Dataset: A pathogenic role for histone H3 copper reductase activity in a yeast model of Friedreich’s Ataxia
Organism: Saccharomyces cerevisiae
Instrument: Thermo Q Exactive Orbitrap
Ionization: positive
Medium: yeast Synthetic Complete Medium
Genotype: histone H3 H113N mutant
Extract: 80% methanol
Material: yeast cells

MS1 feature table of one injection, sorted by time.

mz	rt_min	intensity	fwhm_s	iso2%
77.039	4.19	4.2e5	17	-
276.155	4.19	4.2e5	22	-
211.105	4.19	4.1e5	17	-
120.077	4.19	4.0e5	20	-
144.081	4.19	4.0e5	20	-
88.076	4.19	3.9e5	14	-
91.054	4.19	3.7e5	14	-
266.141	4.19	3.1e5	20	-
120.045	4.19	3.1e5	25	-
326.146	4.19	3.0e5	17	-
414.193	4.19	2.7e5	14	-
104.062	4.19	2.3e5	11	-
167.031	4.19	2.2e5	25	-
254.141	4.19	2.2e5	14	-
397.219	4.19	1.9e5	20	-
267.059	4.19	1.9e5	14	-
404.218	4.19	1.8e5	26	-
79.054	4.19	1.8e5	17	-
175.090	4.19	1.7e5	84	-
148.076	4.19	1.6e5	20	-
483.248	4.19	1.5e5	26	-
212.177	4.19	1.4e5	73	-
119.073	4.19	1.4e5	11	-
480.163	4.19	1.1e5	25	-
400.220	4.19	1.0e5	25	-
146.060	4.19	9.8e4	17	-
300.129	4.19	9.6e4	29	-
195.977	4.19	9.0e4	20	-
294.155	4.24	1.3e6	45	-
331.165	4.24	6.7e5	14	-
352.198	4.24	6.6e5	20	-
328.139	4.24	6.1e5	22	-
230.114	4.24	5.8e5	14	-
86.097	4.24	3.5e5	11	-
302.171	4.24	3.4e5	51	-
306.145	4.24	3.2e5	28	-
308.091	4.24	2.9e5	54	-
332.170	4.24	2.8e5	25	-
384.176	4.24	2.6e5	17	-
347.192	4.24	2.5e5	49	-
